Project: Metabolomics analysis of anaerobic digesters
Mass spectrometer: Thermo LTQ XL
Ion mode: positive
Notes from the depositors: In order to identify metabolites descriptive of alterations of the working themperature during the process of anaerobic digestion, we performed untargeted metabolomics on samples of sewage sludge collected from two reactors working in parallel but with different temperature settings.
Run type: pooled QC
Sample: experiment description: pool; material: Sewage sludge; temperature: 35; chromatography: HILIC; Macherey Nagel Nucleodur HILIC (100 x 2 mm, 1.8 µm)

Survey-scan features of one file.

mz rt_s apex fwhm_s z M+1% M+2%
287.116 391 3.4e4 9 - - -
409.220 391 1.2e4 19 - - -
276.277 392 1.2e4 8 - - -
320.295 392 2.3e4 17 - - -
614.447 392 1.6e4 16 - - -
259.282 392 8.5e3 8 - - -
60.044 393 3.1e5 10 - - -
242.284 393 1.4e5 24 1 16 -
585.426 393 1.5e4 17 2 79 -
527.384 394 1.9e4 15 2 54 -
371.265 394 1.6e4 19 - - -
556.405 394 1.4e4 12 2 87 -
518.316 394 1.2e4 29 - - -
285.334 394 1.1e4 11 - - -
81.044 394 1.1e4 23 - - -
228.098 394 1.1e4 16 - - -
398.003 394 8.1e3 15 - - -
79.989 395 2.5e5 14 - - -
274.267 395 7.7e4 5 - - -
362.326 395 5.3e4 16 1 19 -
429.318 395 2.0e4 14 - - -
643.469 395 1.0e4 9 2 117 -
256.300 396 1.4e4 8 - - -
260.222 396 8.6e3 28 - - -
287.116 397 4.6e4 6 - - -
565.362 397 1.1e4 23 - - -
325.227 398 1.7e4 10 - - -
60.044 398 8.9e3 7 - - -
498.363 399 1.7e4 12 2 46 -
274.295 399 1.3e4 8 - - -
459.351 399 8.3e3 19 - - -
564.358 400 3.9e4 18 - - -
165.109 400 3.3e4 9 - - -
56.049 400 1.1e4 6 - - -
556.907 400 8.8e3 6 - - -
214.253 401 7.3e4 11 1 15 -
274.267 401 4.0e4 9 - - -
278.211 401 1.7e4 5 - - -
228.268 402 7.0e4 9 1 17 -
328.321 402 2.3e4 29 - - -
262.201 402 1.2e4 26 - - -
111.066 402 1.1e4 12 - - -
287.116 403 4.5e4 7 - - -
112.050 403 1.1e4 15 - - -
79.989 404 2.7e5 7 - - -
118.086 404 6.4e4 25 - - -
218.211 404 6.3e4 16 1 16 -
330.336 404 3.9e4 22 - - -
356.352 404 2.1e4 25 - - -
102.074 404 1.9e4 17 - - -
81.988 404 1.1e4 11 - - -
288.289 404 8.9e3 6 - - -
399.358 404 8.8e3 15 - - -
326.066 404 7.8e3 20 - - -
60.063 405 1.1e4 17 - - -
101.069 405 9.1e3 13 - - -
313.154 405 8.6e3 21 - - -
455.348 405 8.3e3 14 - - -
165.109 406 4.0e4 7 - - -
114.091 407 1.7e4 21 - - -
572.401 407 1.0e4 16 - - -
325.072 407 1.0e4 24 - - -
456.316 407 8.2e3 19 - - -
60.044 408 3.6e5 15 - - -
246.206 408 1.4e5 29 1 11 -
171.149 408 6.1e4 185 1 13 -
358.368 408 2.3e4 43 - - -
580.352 408 1.9e4 21 - - -
482.404 408 1.7e4 8 - - -
286.310 408 9.8e3 14 - - -
357.355 408 8.6e3 11 - - -
200.237 409 2.3e5 8 1 9 -
287.116 409 4.2e4 12 - - -
372.347 409 1.7e4 23 - - -
411.322 409 9.5e3 19 - - -
520.376 409 7.9e3 9 - - -
475.325 410 1.0e4 9 - - -
331.340 410 1.0e4 11 - - -
176.139 411 2.5e4 28 - - -
344.167 411 1.1e4 10 - - -
117.113 411 1.1e4 5 - - -
123.091 411 2.3e5 28 - - -
81.044 411 9.3e3 26 - - -
186.221 412 1.7e5 7 1 6 -
260.258 412 1.9e4 13 - - -
59.060 412 1.1e4 9 - - -
258.279 413 4.0e4 11 1 22 -
230.240 413 1.8e4 8 - - -
230.237 413 1.6e4 9 - - -
567.329 413 1.3e4 11 - - -
438.379 413 1.2e4 39 - - -
324.277 413 1.0e4 11 - - -
231.255 414 1.4e4 9 - - -
435.250 414 9.5e3 23 - - -
231.245 415 1.3e4 9 - - -
562.342 415 1.2e4 31 - - -
316.321 415 8.0e3 23 - - -
60.044 416 4.3e5 13 1 1 -
79.989 416 3.3e5 7 - - -
164.106 416 1.7e4 11 - - -
